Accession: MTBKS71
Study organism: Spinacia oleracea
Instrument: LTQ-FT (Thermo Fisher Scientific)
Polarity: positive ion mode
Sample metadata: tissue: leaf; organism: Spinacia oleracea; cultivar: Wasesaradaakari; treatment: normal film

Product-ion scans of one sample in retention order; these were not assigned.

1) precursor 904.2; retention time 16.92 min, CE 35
389.1=1000
390.1=156
551.1=113
552.2=21

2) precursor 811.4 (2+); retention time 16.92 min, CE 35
666.1=318
680.0=958
681.0=178
722.6=260
736.2=651
737.0=1000
787.9=111
788.5=159
1065.4=140
1066.5=94
1164.4=262
1165.4=217
1221.5=134
1222.5=134

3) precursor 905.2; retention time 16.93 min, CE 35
389.1=1000
390.1=872
391.2=139
551.1=95
552.1=149
553.2=25

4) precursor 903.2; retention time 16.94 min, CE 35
389.1=1000
551.1=128

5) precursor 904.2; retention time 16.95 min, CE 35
389.1=1000
390.1=184
551.1=116
552.2=31

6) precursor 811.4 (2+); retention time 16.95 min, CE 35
666.1=246
680.1=674
680.9=162
722.3=73
723.0=114
736.6=1000
737.5=161
787.7=102
788.5=126
793.1=72
1164.5=181
1165.5=166
1221.5=97
1222.4=91

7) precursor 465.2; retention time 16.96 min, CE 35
201.1=78
219.1=106
247.1=25
348.1=158
401.1=26
429.1=164
447.1=1000

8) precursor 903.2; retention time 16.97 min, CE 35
389.1=1000
551.1=123

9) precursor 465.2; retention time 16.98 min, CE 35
201.2=81
219.2=113
247.1=24
348.1=154
429.1=174
447.1=1000

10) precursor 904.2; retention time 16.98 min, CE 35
389.2=1000
390.1=196
551.1=114
552.1=27

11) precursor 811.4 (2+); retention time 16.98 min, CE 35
666.0=237
679.7=311
680.4=525
723.1=128
728.2=77
736.6=1000
737.5=165
788.1=156
793.6=74
1065.4=75
1164.4=169
1165.5=163
1221.5=76
1222.5=97

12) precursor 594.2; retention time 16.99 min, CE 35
185.2=65
203.2=1000
213.2=53
259.1=91
300.1=72
318.1=415
374.1=212
392.2=148
471.1=123
489.0=23
558.2=493
576.2=700

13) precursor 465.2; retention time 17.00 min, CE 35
201.1=89
219.2=122
348.1=151
401.3=20
429.1=174
447.1=1000

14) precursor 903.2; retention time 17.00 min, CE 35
389.1=1000
551.1=117

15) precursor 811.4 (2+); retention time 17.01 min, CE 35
666.5=215
680.1=854
680.9=189
722.6=229
727.9=123
736.3=568
736.9=1000
788.1=203
793.2=124
1065.3=92
1164.5=231
1165.4=176
1221.5=140
1222.5=102

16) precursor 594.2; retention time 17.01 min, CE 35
185.2=54
203.1=1000
213.1=41
231.2=52
259.1=93
265.1=21
300.1=83
318.1=458
374.1=271
392.1=187
471.0=135
558.1=498
576.2=767

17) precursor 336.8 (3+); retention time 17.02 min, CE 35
288.6=104
298.0=100
304.1=111
309.9=93
315.6=167
321.6=922
396.7=93
410.7=68
432.4=380
437.4=76
446.3=495
455.4=1000
460.4=156
469.4=900

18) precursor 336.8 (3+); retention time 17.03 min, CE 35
288.7=114
297.9=100
304.1=132
309.9=133
315.6=182
321.7=914
396.8=121
411.0=100
432.3=428
446.3=460
455.2=706
455.8=256
460.4=118
469.4=1000

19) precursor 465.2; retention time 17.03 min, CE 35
201.2=89
219.2=100
247.0=25
317.1=21
348.1=140
429.1=171
447.1=1000

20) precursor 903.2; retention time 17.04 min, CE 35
389.2=1000
551.1=119

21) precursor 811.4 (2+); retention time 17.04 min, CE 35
666.1=244
680.1=670
681.0=137
722.2=72
723.0=117
736.6=1000
737.4=178
787.8=84
788.5=110
1065.4=81
1164.5=185
1165.5=161
1221.5=112
1222.5=83

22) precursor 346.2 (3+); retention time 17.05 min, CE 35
298.1=57
307.2=61
313.3=31
319.3=60
331.0=405
396.9=37
410.6=45
411.3=26
437.3=97
446.3=196
460.3=234
460.9=66
469.3=1000

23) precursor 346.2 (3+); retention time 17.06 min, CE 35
298.0=82
307.3=69
313.4=45
319.4=68
325.0=54
331.0=432
396.6=41
410.8=58
419.9=28
437.4=93
446.4=211
460.3=308
469.3=1000

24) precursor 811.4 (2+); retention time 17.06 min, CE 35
666.1=226
680.1=661
681.0=112
722.6=175
736.6=1000
737.4=149
788.1=168
793.0=66
1065.4=66
1066.5=67
1164.5=181
1165.5=178
1221.5=119
1222.5=83

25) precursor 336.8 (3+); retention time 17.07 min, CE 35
288.6=139
297.8=93
304.0=100
309.9=83
315.6=99
321.6=824
410.8=82
423.4=61
432.3=377
437.4=54
446.3=358
455.3=1000
460.3=140
469.3=664

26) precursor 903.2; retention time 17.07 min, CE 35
389.1=1000
551.1=104

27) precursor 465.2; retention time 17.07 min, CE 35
201.2=65
219.2=106
317.1=96
318.1=30
348.1=154
429.1=155
447.1=1000

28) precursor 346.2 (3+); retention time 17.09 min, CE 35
298.0=93
307.3=54
313.3=55
319.3=40
324.9=29
331.0=408
396.9=36
410.7=37
437.3=71
446.1=178
446.8=84
460.2=212
460.8=69
469.3=1000

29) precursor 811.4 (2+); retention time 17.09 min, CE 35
666.3=319
679.7=302
680.4=589
722.7=210
736.3=315
737.0=1000
788.2=187
793.2=89
1065.3=83
1066.4=91
1164.5=176
1165.5=211
1221.5=91
1222.5=100

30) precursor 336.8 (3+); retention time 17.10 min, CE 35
288.7=148
297.9=132
304.0=79
310.0=51
315.7=126
321.6=964
418.4=52
423.5=62
432.4=435
446.2=297
446.8=106
455.4=1000
460.1=58
469.3=454

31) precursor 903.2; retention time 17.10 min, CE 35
389.1=1000
551.2=141

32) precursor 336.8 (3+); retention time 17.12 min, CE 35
288.6=214
298.0=96
303.9=96
312.2=56
315.6=160
321.6=1000
432.4=506
446.3=484
451.5=47
455.2=815
455.8=303
460.4=110
469.2=403
469.8=143

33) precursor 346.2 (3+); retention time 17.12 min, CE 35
298.0=123
307.3=103
313.4=48
319.4=20
325.1=28
331.0=517
331.9=23
396.9=30
410.7=26
437.2=26
437.9=43
446.4=241
460.3=386
469.3=1000

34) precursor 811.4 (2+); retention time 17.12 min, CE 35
666.1=250
680.0=666
680.8=102
722.3=94
723.0=117
727.6=77
736.6=1000
737.4=148
788.0=138
793.2=81
1164.5=204
1165.5=135
1221.5=104
1222.5=79

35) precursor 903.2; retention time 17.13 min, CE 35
389.1=1000
551.1=133

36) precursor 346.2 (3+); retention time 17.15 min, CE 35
298.0=108
307.3=105
313.3=50
319.1=20
325.0=32
331.0=552
331.9=25
396.9=27
410.6=48
419.6=24
437.5=52
446.3=257
460.3=314
469.3=1000

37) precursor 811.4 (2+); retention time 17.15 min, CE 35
666.2=197
680.1=672
681.0=147
722.7=144
736.6=1000
737.5=196
788.3=108
793.8=119
1065.4=83
1066.6=78
1164.4=164
1165.5=186
1221.5=75
1222.5=113

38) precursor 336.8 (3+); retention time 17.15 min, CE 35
288.6=146
297.9=138
315.6=119
321.6=951
327.6=53
396.8=46
423.5=54
432.3=430
446.2=374
446.8=101
455.4=1000
460.2=109
469.2=329
469.8=124

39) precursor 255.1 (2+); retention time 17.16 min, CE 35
130.2=32
148.0=32
179.0=110
202.1=1000
223.7=46
232.1=21
233.1=31
246.6=131
308.1=783
362.2=22

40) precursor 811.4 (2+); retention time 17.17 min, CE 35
666.1=237
679.8=326
680.4=498
722.6=192
736.5=1000
737.3=189
788.2=132
793.6=75
1065.4=116
1066.4=89
1164.5=210
1165.5=180
1221.5=101
1222.5=82

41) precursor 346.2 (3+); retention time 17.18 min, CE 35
298.0=144
307.3=92
313.4=62
319.4=43
325.0=40
330.9=570
332.0=33
396.9=28
410.6=37
437.5=66
446.3=283
460.3=389
469.3=1000

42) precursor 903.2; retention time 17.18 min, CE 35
389.1=1000
551.1=123

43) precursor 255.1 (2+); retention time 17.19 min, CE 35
130.1=32
148.2=25
179.2=119
202.2=1000
223.6=37
233.2=31
246.7=129
308.1=812
362.1=20

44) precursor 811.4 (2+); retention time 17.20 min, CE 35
665.8=111
666.5=140
680.1=685
680.9=132
722.5=160
727.6=68
736.6=1000
737.5=167
788.1=160
1065.5=90
1164.5=192
1165.4=156
1221.5=111
1222.5=80

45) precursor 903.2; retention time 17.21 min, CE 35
389.1=1000
551.2=123

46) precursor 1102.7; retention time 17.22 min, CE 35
485.2=119
486.3=205
514.2=53
607.3=65
608.4=56
632.5=60
647.3=190
648.3=174
665.2=561
666.3=1000
892.4=77
971.4=96
1044.4=283
1084.4=434

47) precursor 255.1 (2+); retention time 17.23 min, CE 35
130.1=27
148.2=27
179.1=123
202.1=1000
223.7=40
232.2=27
233.2=37
246.6=129
308.0=820

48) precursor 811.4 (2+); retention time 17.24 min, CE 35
665.8=95
666.6=184
680.1=667
681.0=204
722.7=160
736.6=1000
737.4=344
788.1=150
1065.4=92
1066.4=80
1164.5=152
1165.4=198
1221.4=80
1222.6=151

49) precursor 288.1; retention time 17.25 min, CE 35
95.1=417
112.2=1000
138.1=392
145.1=24
177.1=859
270.2=441

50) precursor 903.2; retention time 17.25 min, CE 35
389.2=1000
551.2=124

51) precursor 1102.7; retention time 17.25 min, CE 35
339.2=56
485.3=180
486.3=187
536.6=83
607.2=105
608.3=75
647.2=170
648.3=210
665.2=621
666.3=1000
893.3=69
971.5=62
1044.4=317
1084.5=299

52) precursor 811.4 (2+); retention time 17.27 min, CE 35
665.9=168
666.6=120
679.7=285
680.4=501
722.6=186
736.6=1000
737.4=184
788.1=161
793.1=93
1065.4=76
1164.4=198
1165.5=161
1221.5=88
1222.5=79

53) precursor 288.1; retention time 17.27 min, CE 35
95.1=440
112.2=1000
138.1=399
145.1=26
177.0=841
270.2=454

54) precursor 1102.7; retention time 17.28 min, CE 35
339.2=81
485.3=171
486.2=191
607.2=103
608.3=102
647.3=196
648.4=269
665.2=781
666.3=1000
892.3=129
893.1=105
1043.7=100
1044.4=327
1084.6=354

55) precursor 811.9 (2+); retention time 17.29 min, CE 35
666.2=208
666.8=185
680.2=747
681.0=460
722.9=292
736.7=1000
737.5=609
788.3=135
789.0=158
1066.4=119
1165.5=263
1166.5=145
1222.5=166
1223.4=112

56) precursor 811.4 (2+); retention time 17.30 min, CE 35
666.1=312
680.1=1000
681.0=170
722.7=219
736.2=532
737.0=982
788.1=225
793.2=91
1065.3=114
1066.4=101
1164.4=237
1165.5=242
1221.4=118
1222.4=134

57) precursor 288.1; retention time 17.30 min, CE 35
95.1=449
112.1=1000
138.1=420
177.1=768
270.1=474

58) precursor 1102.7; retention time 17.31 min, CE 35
339.2=91
485.3=181
486.3=197
487.3=47
607.3=73
608.3=104
647.3=152
648.3=214
665.3=637
666.2=1000
892.2=74
893.3=50
1044.3=302
1084.6=341

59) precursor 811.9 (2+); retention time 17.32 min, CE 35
666.2=142
680.2=443
681.0=290
722.8=116
723.5=92
737.0=1000
737.9=89
788.3=84
788.9=77
793.7=78
1164.5=87
1165.4=170
1166.5=87
1222.5=70

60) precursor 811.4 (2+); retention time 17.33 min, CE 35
666.1=211
680.0=648
680.9=165
722.6=192
736.6=1000
737.4=196
787.7=83
788.4=80
793.1=73
1065.4=81
1164.5=189
1165.5=157
1221.4=108
1222.4=76
